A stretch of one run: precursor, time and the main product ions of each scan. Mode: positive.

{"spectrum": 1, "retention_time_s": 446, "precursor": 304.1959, "mz": [116.932, 212.242, 212.857], "intensity": [34, 100, 26]}

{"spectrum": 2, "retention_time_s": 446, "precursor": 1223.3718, "mz": [224.997, 240.959, 243.937, 277.138, 318.969, 388.844, 409.072, 409.149, 410.150, 411.142, 437.182, 489.364, 500.250, 534.966, 537.389, 539.418, 548.846, 553.786, 577.334, 577.423, 578.217, 578.265, 578.336, 579.334, 580.337, 581.322, 628.242, 653.323, 706.504, 709.381, 710.385, 711.372, 712.395, 749.361, 872.974, 1097.056], "intensity": [4, 13, 3, 4, 4, 4, 3, 26, 8, 7, 3, 4, 4, 4, 10, 4, 3, 4, 100, 4, 4, 4, 41, 58, 21, 6, 3, 5, 4, 31, 9, 17, 6, 3, 4, 4]}

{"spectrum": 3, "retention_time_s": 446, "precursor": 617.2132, "mz": [153.021, 168.936, 170.936, 186.951, 188.943, 195.073, 196.946, 206.969, 215.131, 222.955, 231.120, 237.079, 240.237, 240.958, 241.967, 242.953, 279.059, 283.067, 287.072, 295.116, 299.068, 409.146, 409.942, 410.132, 411.143, 458.335, 512.823, 537.406, 561.366, 568.355, 577.330, 577.471, 578.317, 579.324, 606.538, 615.146], "intensity": [18, 30, 22, 20, 22, 15, 23, 15, 18, 38, 16, 21, 16, 100, 22, 16, 19, 18, 17, 20, 18, 73, 16, 18, 36, 15, 21, 17, 22, 29, 63, 17, 17, 33, 21, 15]}

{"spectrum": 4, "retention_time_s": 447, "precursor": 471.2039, "mz": [116.049, 132.901, 172.117, 173.110, 186.894, 198.137, 206.122, 236.270, 268.019, 271.993, 284.985, 336.252, 339.262, 347.802, 349.080, 351.143, 366.429, 400.463, 408.376, 430.978, 463.123, 468.161, 468.820], "intensity": [100, 30, 34, 31, 30, 36, 21, 39, 21, 21, 19, 22, 28, 6, 7, 24, 28, 26, 19, 13, 25, 16, 34]}

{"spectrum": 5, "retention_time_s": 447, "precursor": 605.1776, "mz": [103.045, 122.099, 127.039, 156.042, 177.136, 197.035, 198.006, 228.137, 245.032, 265.172, 279.215, 326.315, 356.827, 366.166, 403.240, 406.741, 439.123, 479.550, 491.289, 501.051, 521.408, 526.766, 537.292, 537.392, 537.495, 538.393, 538.483, 539.397, 540.391, 544.430, 591.568, 601.499, 602.403, 603.404, 603.423, 603.561], "intensity": [10, 11, 12, 9, 13, 10, 12, 10, 10, 12, 10, 11, 7, 10, 14, 9, 12, 13, 9, 8, 9, 9, 12, 100, 9, 65, 7, 25, 7, 10, 12, 15, 9, 20, 12, 8]}

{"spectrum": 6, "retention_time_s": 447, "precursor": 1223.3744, "mz": [139.037, 191.201, 204.861, 240.959, 242.958, 257.014, 286.711, 343.144, 379.314, 409.140, 410.137, 410.167, 411.139, 429.220, 484.545, 496.158, 507.356, 514.076, 537.389, 538.406, 539.104, 539.393, 550.255, 577.332, 578.339, 579.330, 579.442, 580.328, 581.341, 621.361, 705.503, 709.379, 710.384, 711.378, 712.372, 1106.541], "intensity": [5, 5, 4, 14, 8, 4, 4, 5, 5, 20, 5, 4, 13, 4, 4, 4, 4, 6, 20, 4, 5, 8, 5, 100, 51, 83, 5, 11, 10, 5, 4, 26, 15, 16, 8, 5]}

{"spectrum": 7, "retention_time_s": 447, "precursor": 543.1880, "mz": [110.981, 134.956, 136.087, 144.937, 146.923, 162.937, 163.013, 164.952, 166.934, 167.039, 180.945, 184.883, 185.048, 210.971, 216.974, 217.980, 219.181, 220.004, 234.963, 248.970, 259.029, 273.051, 294.313, 329.102, 364.127, 371.222, 404.168, 421.102, 421.164, 434.265, 485.790, 500.262, 527.502, 539.412, 540.397, 541.395], "intensity": [39, 25, 34, 23, 32, 88, 27, 31, 33, 23, 50, 30, 27, 25, 32, 32, 27, 29, 22, 24, 28, 27, 34, 38, 27, 25, 33, 26, 24, 29, 41, 27, 26, 28, 100, 44]}

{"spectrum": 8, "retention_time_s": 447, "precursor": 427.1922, "mz": [98.062, 203.070, 212.163, 309.381, 330.188, 353.418, 384.323, 403.272, 406.829, 410.434, 425.431], "intensity": [75, 89, 98, 72, 45, 66, 72, 100, 74, 68, 32]}

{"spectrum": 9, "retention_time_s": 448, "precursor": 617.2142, "mz": [108.915, 144.966, 157.088, 158.984, 159.942, 160.923, 161.011, 164.962, 166.119, 170.933, 182.931, 186.947, 187.092, 189.951, 202.968, 208.975, 222.949, 223.099, 224.953, 240.961, 241.252, 241.964, 242.959, 255.065, 260.950, 287.051, 329.103, 401.144, 409.147, 411.144, 549.354, 577.332, 578.328, 579.326, 581.331, 615.141], "intensity": [12, 17, 14, 13, 13, 15, 14, 12, 16, 16, 16, 26, 19, 12, 16, 12, 27, 13, 18, 100, 12, 13, 20, 12, 12, 14, 19, 13, 17, 14, 18, 46, 31, 16, 15, 12]}

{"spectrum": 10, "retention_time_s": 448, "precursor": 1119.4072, "mz": [116.057, 158.967, 172.117, 212.247, 226.951, 231.137, 288.946, 296.112, 316.195, 320.916, 330.217, 331.115, 339.130, 376.015, 422.807, 439.194, 464.520, 468.876, 471.103, 472.103, 473.102, 525.716, 528.238, 536.347, 536.393, 537.390, 537.495, 538.391, 539.386, 541.392, 601.343, 608.416, 700.464, 944.695, 952.645, 1116.827], "intensity": [9, 6, 7, 7, 8, 6, 7, 6, 8, 7, 7, 6, 7, 8, 10, 7, 6, 7, 14, 10, 6, 6, 6, 8, 6, 100, 6, 34, 13, 6, 7, 7, 6, 6, 8, 8]}

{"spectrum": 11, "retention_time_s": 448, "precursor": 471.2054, "mz": [116.049, 122.094, 123.108, 147.085, 165.016, 172.117, 174.990, 181.151, 182.868, 200.952, 201.101, 250.065, 284.955, 306.141, 310.917, 362.193, 373.707, 387.898, 390.895, 425.279, 469.286, 469.369], "intensity": [81, 74, 50, 62, 71, 71, 64, 21, 9, 40, 72, 100, 41, 43, 76, 26, 45, 33, 84, 59, 50, 47]}

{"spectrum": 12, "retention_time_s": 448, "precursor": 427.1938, "mz": [167.011, 167.091, 173.154, 239.127, 263.086, 272.781, 290.013, 294.727, 300.271, 305.803, 311.298, 313.191, 342.330, 378.730, 387.271, 404.208], "intensity": [9, 72, 57, 100, 59, 43, 89, 53, 83, 60, 72, 89, 55, 30, 51, 81]}

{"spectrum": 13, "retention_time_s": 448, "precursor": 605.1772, "mz": [200.980, 218.163, 229.006, 234.966, 264.910, 285.012, 307.700, 310.303, 340.191, 369.203, 385.194, 389.759, 429.290, 452.503, 467.279, 473.287, 486.106, 492.070, 497.587, 508.178, 511.206, 518.468, 534.345, 537.394, 537.953, 538.398, 538.581, 539.375, 539.662, 546.341, 548.133, 574.318, 603.298, 603.397, 603.446, 603.508], "intensity": [19, 17, 14, 12, 11, 17, 10, 11, 7, 14, 10, 12, 14, 12, 7, 10, 19, 9, 9, 10, 10, 16, 15, 100, 10, 53, 15, 10, 7, 11, 8, 13, 8, 13, 34, 16]}

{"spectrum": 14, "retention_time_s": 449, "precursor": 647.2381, "mz": [100.035, 119.003, 121.013, 130.153, 133.099, 134.065, 135.113, 137.001, 137.103, 147.119, 148.120, 153.002, 173.147, 190.165, 235.052, 236.047, 240.962, 281.051, 291.115, 292.114, 309.122, 329.169, 347.173, 348.178, 373.292, 385.229, 403.244, 429.220, 442.299, 442.341, 442.964, 480.275, 503.268, 561.418, 591.409, 645.505], "intensity": [29, 33, 61, 33, 31, 30, 39, 27, 29, 100, 35, 23, 27, 32, 49, 39, 35, 37, 77, 25, 23, 40, 49, 23, 44, 28, 23, 29, 24, 31, 28, 23, 26, 23, 25, 29]}

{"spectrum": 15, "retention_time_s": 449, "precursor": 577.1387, "mz": [126.927, 133.078, 144.019, 149.020, 168.934, 170.936, 174.125, 222.939, 226.948, 240.243, 240.963, 241.955, 242.079, 242.960, 342.721, 342.747, 365.040, 371.165, 371.231, 409.148, 410.152, 411.138, 419.736, 450.858, 463.308, 464.298, 533.728, 540.351, 551.858, 567.447, 573.376, 574.410, 574.996, 575.381, 575.441, 575.593], "intensity": [22, 15, 33, 25, 26, 14, 21, 21, 3, 27, 100, 25, 7, 59, 24, 7, 41, 19, 25, 77, 27, 23, 6, 26, 21, 15, 15, 10, 14, 23, 45, 69, 41, 21, 46, 9]}

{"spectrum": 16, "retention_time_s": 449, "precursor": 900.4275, "mz": [95.086, 109.100, 110.111, 123.120, 128.084, 131.088, 139.112, 149.139, 172.111, 175.143, 176.156, 180.178, 191.157, 193.152, 194.164, 221.145, 226.220, 228.192, 269.877, 302.215, 319.094, 343.159, 350.755, 371.188, 372.435, 383.301, 384.219, 385.180, 386.175, 400.041, 537.401, 538.393, 539.385, 690.670, 693.057, 897.617], "intensity": [56, 26, 27, 24, 27, 54, 24, 26, 25, 26, 28, 30, 24, 25, 24, 33, 26, 25, 34, 24, 25, 25, 30, 27, 34, 28, 29, 27, 26, 27, 100, 65, 29, 26, 26, 41]}

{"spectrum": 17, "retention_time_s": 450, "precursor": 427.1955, "mz": [106.967, 146.080, 154.045, 165.930, 167.039, 169.821, 169.987, 175.145, 226.151, 228.874, 250.247, 278.325, 311.313, 366.383, 390.989, 402.705, 406.343, 424.388, 425.242], "intensity": [62, 67, 36, 91, 100, 76, 31, 49, 78, 64, 25, 9, 71, 36, 67, 9, 44, 47, 55]}

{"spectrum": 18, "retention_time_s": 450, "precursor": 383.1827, "mz": [126.983, 162.134, 172.116, 176.925, 187.060, 189.000, 246.974, 253.098, 280.027, 325.227, 331.955, 358.962, 361.902, 380.331], "intensity": [100, 74, 70, 88, 91, 56, 65, 95, 12, 56, 58, 53, 93, 72]}

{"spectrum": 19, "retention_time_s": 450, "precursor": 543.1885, "mz": [146.938, 156.988, 162.938, 164.926, 177.124, 180.947, 182.942, 188.986, 190.923, 194.906, 216.991, 218.994, 221.006, 223.007, 230.992, 238.990, 247.008, 247.033, 252.960, 255.163, 275.051, 329.098, 330.099, 332.104, 333.113, 337.315, 348.151, 402.122, 403.152, 412.036, 415.197, 418.163, 419.157, 529.295, 540.391, 541.400], "intensity": [48, 49, 46, 46, 41, 54, 41, 47, 51, 53, 42, 88, 46, 54, 90, 55, 45, 45, 50, 45, 71, 41, 41, 50, 45, 41, 43, 43, 83, 55, 46, 41, 62, 43, 100, 47]}

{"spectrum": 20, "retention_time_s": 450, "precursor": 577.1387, "mz": [109.966, 151.891, 168.937, 170.941, 178.937, 186.943, 196.937, 222.951, 229.193, 240.958, 241.954, 242.960, 243.958, 277.177, 283.056, 305.177, 309.139, 323.141, 335.767, 365.230, 371.141, 391.190, 409.151, 410.156, 411.137, 486.795, 516.403, 528.380, 541.355, 544.305, 546.433, 573.413, 574.391, 574.404, 575.386, 575.440], "intensity": [18, 32, 20, 24, 16, 16, 21, 22, 19, 100, 19, 17, 18, 18, 17, 27, 16, 20, 23, 19, 19, 28, 23, 20, 39, 17, 20, 20, 18, 16, 22, 20, 17, 21, 30, 23]}

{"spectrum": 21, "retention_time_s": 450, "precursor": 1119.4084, "mz": [128.136, 128.957, 158.972, 172.117, 173.120, 179.076, 226.945, 280.184, 304.961, 313.223, 352.128, 352.902, 387.169, 389.837, 405.173, 419.201, 433.034, 471.096, 472.105, 473.072, 473.117, 474.094, 489.306, 507.134, 522.504, 537.393, 537.536, 538.396, 539.400, 540.385, 541.406, 567.081, 574.776, 610.308, 840.786, 1114.905], "intensity": [8, 6, 6, 6, 6, 8, 5, 8, 5, 5, 6, 8, 5, 6, 6, 5, 6, 10, 6, 8, 7, 8, 5, 6, 6, 100, 6, 61, 24, 7, 6, 7, 6, 7, 6, 7]}

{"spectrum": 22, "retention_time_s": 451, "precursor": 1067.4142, "mz": [129.992, 157.183, 184.880, 226.951, 226.972, 244.963, 281.939, 320.250, 341.138, 353.055, 382.165, 387.118, 407.841, 433.117, 446.161, 458.999, 461.766, 495.063, 511.948, 528.384, 537.390, 537.459, 538.391, 539.250, 545.982, 547.364, 548.039, 551.287, 551.403, 552.315, 552.433, 553.365, 554.362, 555.368, 557.671, 704.520], "intensity": [7, 7, 7, 6, 10, 7, 6, 6, 6, 7, 6, 8, 7, 6, 8, 9, 10, 6, 7, 11, 33, 7, 14, 6, 6, 6, 6, 7, 31, 7, 15, 100, 24, 6, 7, 7]}

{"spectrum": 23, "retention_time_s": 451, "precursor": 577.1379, "mz": [114.093, 143.015, 160.968, 170.940, 186.945, 188.940, 199.099, 212.967, 217.827, 222.957, 224.949, 240.957, 241.967, 242.955, 273.241, 280.257, 298.338, 349.973, 371.164, 378.179, 383.282, 409.145, 411.135, 414.164, 462.160, 474.287, 511.322, 543.390, 548.771, 573.383, 573.426, 573.588, 574.322, 575.376, 575.418], "intensity": [17, 17, 14, 11, 17, 17, 10, 13, 8, 20, 14, 100, 9, 27, 18, 16, 23, 14, 10, 16, 19, 20, 12, 6, 19, 13, 22, 10, 7, 11, 15, 13, 16, 15, 40]}

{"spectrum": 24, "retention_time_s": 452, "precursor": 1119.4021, "mz": [114.996, 133.980, 144.825, 172.093, 172.113, 235.885, 248.113, 294.941, 329.216, 331.767, 333.967, 365.892, 369.207, 401.942, 448.059, 471.108, 472.113, 473.099, 474.095, 489.829, 507.186, 523.387, 530.142, 537.191, 537.228, 537.334, 537.392, 537.924, 538.399, 538.488, 539.392, 555.205, 604.118, 605.557, 953.413, 1038.707], "intensity": [5, 4, 4, 6, 5, 5, 5, 5, 5, 5, 4, 4, 6, 6, 6, 5, 6, 5, 4, 6, 6, 4, 4, 5, 4, 9, 100, 4, 25, 5, 10, 5, 5, 5, 4, 4]}

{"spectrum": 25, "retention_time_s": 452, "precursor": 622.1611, "mz": [107.966, 126.004, 133.087, 142.986, 168.938, 170.936, 186.948, 188.953, 207.017, 209.257, 216.973, 222.992, 224.162, 234.000, 240.959, 241.965, 244.955, 295.006, 303.077, 311.292, 329.086, 333.124, 340.345, 343.078, 392.359, 409.142, 412.153, 537.392, 538.397, 577.343, 578.325, 579.324, 580.335, 581.317, 619.444, 620.471], "intensity": [30, 27, 28, 30, 25, 28, 25, 28, 28, 26, 36, 30, 26, 27, 100, 38, 26, 26, 28, 36, 30, 27, 43, 26, 26, 49, 39, 45, 43, 33, 28, 74, 26, 27, 46, 41]}

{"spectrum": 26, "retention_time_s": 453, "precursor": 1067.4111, "mz": [143.015, 226.169, 226.954, 235.961, 238.930, 265.964, 306.329, 314.189, 337.852, 356.192, 420.882, 456.827, 471.794, 488.769, 492.746, 500.178, 528.293, 537.270, 537.392, 538.393, 539.388, 549.340, 551.297, 551.408, 552.421, 553.244, 553.365, 553.435, 554.268, 554.371, 555.360, 556.362, 586.410, 599.739, 805.064, 1048.732], "intensity": [9, 10, 9, 9, 9, 8, 12, 8, 9, 8, 8, 12, 11, 8, 12, 9, 8, 10, 21, 39, 20, 12, 19, 46, 22, 16, 100, 12, 19, 41, 13, 10, 8, 8, 9, 9]}

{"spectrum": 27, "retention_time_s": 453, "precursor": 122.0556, "mz": [106.069, 107.076, 108.080], "intensity": [76, 100, 27]}

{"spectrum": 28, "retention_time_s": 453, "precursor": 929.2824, "mz": [116.052, 165.853, 172.080, 172.115, 173.120, 204.090, 211.086, 245.063, 253.862, 300.143, 323.109, 326.823, 342.827, 354.174, 392.727, 393.366, 395.014, 400.344, 412.291, 415.186, 415.323, 416.191, 417.187, 417.260, 417.333, 537.390, 538.394, 538.401, 539.186, 539.364, 539.400, 540.365, 545.364, 685.517, 914.694, 926.590], "intensity": [17, 12, 7, 26, 10, 11, 8, 10, 10, 11, 10, 11, 13, 8, 10, 10, 9, 7, 9, 100, 8, 27, 19, 10, 16, 40, 14, 21, 9, 8, 27, 7, 12, 8, 9, 8]}

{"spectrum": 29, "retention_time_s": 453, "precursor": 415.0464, "mz": [109.098, 116.049, 146.935, 172.111, 181.090, 189.164, 203.144, 241.815, 247.133, 297.277, 370.210, 396.435, 413.318], "intensity": [38, 42, 36, 100, 47, 39, 47, 14, 39, 52, 29, 45, 53]}

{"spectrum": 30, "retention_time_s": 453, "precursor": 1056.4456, "mz": [537.393, 538.398, 539.395, 540.395], "intensity": [100, 73, 33, 10]}

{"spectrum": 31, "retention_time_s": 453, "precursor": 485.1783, "mz": [129.992, 250.153, 257.138, 303.733, 314.305, 346.193, 350.394, 363.020, 374.081, 439.336, 447.824, 449.211, 479.032, 481.051, 482.272, 482.501, 483.358], "intensity": [93, 80, 54, 12, 93, 12, 98, 95, 51, 100, 95, 66, 71, 66, 98, 56, 98]}

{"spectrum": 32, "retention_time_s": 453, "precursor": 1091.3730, "mz": [186.954, 240.957, 241.958, 242.958, 256.711, 268.968, 307.333, 310.744, 378.896, 381.275, 409.140, 410.149, 410.188, 411.140, 411.199, 414.213, 415.185, 426.725, 439.198, 441.131, 468.014, 480.109, 490.055, 529.488, 538.394, 539.422, 571.412, 577.255, 577.330, 578.339, 579.330, 580.351, 581.326, 659.464, 926.639, 1089.737], "intensity": [9, 26, 7, 10, 9, 7, 7, 7, 7, 9, 34, 12, 8, 15, 8, 8, 7, 8, 8, 7, 7, 8, 7, 9, 9, 10, 8, 7, 100, 38, 97, 28, 11, 7, 8, 7]}

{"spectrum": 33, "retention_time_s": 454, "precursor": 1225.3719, "mz": [134.935, 142.128, 147.094, 152.952, 175.960, 236.839, 240.961, 242.959, 243.943, 298.964, 304.263, 318.060, 334.080, 409.144, 411.145, 412.157, 436.391, 493.948, 537.390, 538.420, 574.880, 577.257, 577.331, 578.334, 579.030, 579.331, 580.335, 581.334, 582.328, 624.938, 693.335, 709.376, 710.285, 710.379, 711.380, 712.383], "intensity": [4, 3, 4, 3, 5, 3, 19, 9, 3, 4, 4, 3, 4, 25, 9, 4, 4, 3, 9, 6, 5, 4, 100, 48, 4, 78, 24, 5, 4, 4, 6, 33, 4, 17, 22, 13]}

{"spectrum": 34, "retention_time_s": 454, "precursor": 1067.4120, "mz": [145.962, 206.986, 226.936, 231.225, 252.867, 269.004, 320.852, 349.786, 421.021, 441.231, 445.216, 478.152, 483.231, 497.839, 499.230, 537.388, 543.357, 547.629, 549.037, 550.292, 551.410, 552.421, 553.227, 553.245, 553.264, 553.366, 554.373, 554.713, 555.373, 555.430, 556.366, 557.693, 637.323, 766.537, 894.728, 1005.783], "intensity": [20, 19, 20, 13, 15, 12, 12, 17, 14, 16, 17, 18, 12, 14, 19, 67, 13, 13, 19, 15, 48, 47, 20, 16, 13, 99, 100, 12, 25, 15, 15, 13, 15, 20, 13, 13]}

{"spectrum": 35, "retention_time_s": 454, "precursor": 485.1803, "mz": [95.060, 109.100, 122.107, 177.089, 254.286, 283.274, 297.287, 327.676, 345.156, 418.338, 439.335, 483.467], "intensity": [55, 98, 100, 98, 81, 87, 81, 85, 79, 53, 66, 30]}

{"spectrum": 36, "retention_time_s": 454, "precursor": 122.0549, "mz": [103.898, 106.066, 106.949, 107.071], "intensity": [36, 100, 10, 93]}

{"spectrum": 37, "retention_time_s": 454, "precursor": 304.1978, "mz": [150.955, 212.236, 212.265, 235.121, 262.141, 272.111], "intensity": [27, 100, 30, 25, 27, 26]}

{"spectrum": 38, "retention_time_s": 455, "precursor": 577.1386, "mz": [104.998, 108.919, 134.095, 140.081, 170.938, 186.951, 196.943, 224.940, 239.130, 240.957, 242.930, 242.958, 243.753, 243.828, 254.274, 261.828, 275.876, 282.273, 295.314, 298.349, 371.156, 409.142, 410.151, 411.147, 411.809, 473.858, 488.311, 501.728, 574.370, 575.397], "intensity": [30, 30, 40, 4, 27, 39, 36, 46, 27, 100, 43, 49, 12, 24, 17, 30, 17, 38, 35, 21, 38, 39, 30, 22, 12, 24, 23, 23, 32, 72]}

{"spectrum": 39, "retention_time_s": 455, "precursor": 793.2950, "mz": [141.070, 184.888, 252.873, 277.173, 279.123, 279.148, 280.157, 289.169, 298.173, 301.126, 329.812, 343.177, 351.012, 385.182, 391.181, 404.147, 410.099, 437.219, 481.430, 522.158, 537.364, 537.394, 538.395, 539.398, 577.331, 601.811, 630.123, 673.403, 680.108, 697.354, 709.394, 710.359, 710.396, 711.389, 723.463, 790.537], "intensity": [51, 39, 61, 56, 74, 26, 48, 59, 54, 70, 51, 75, 95, 54, 59, 49, 62, 49, 64, 66, 100, 67, 70, 43, 56, 48, 36, 59, 36, 51, 38, 57, 43, 59, 36, 56]}

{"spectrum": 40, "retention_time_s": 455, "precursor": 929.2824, "mz": [118.047, 158.964, 172.109, 197.975, 249.118, 259.085, 269.853, 277.926, 284.820, 284.911, 297.274, 308.157, 331.252, 341.303, 345.796, 376.706, 405.148, 413.257, 414.212, 414.427, 415.180, 416.191, 445.195, 451.301, 457.763, 463.294, 537.269, 537.399, 538.395, 539.395, 547.126, 685.339, 724.384, 794.544, 925.664, 927.625], "intensity": [17, 26, 46, 19, 18, 24, 23, 19, 30, 19, 19, 18, 19, 25, 16, 17, 17, 23, 16, 30, 100, 32, 26, 23, 21, 18, 19, 77, 35, 38, 23, 22, 22, 19, 23, 19]}

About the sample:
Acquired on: maXis
Sample: material: natural product library compound MLS000563041; method: Bruker maXis qTOF, positive ESI, C18 reversed phase LC-MS/MS; run type: standard
Project: NIH Natural Products Library
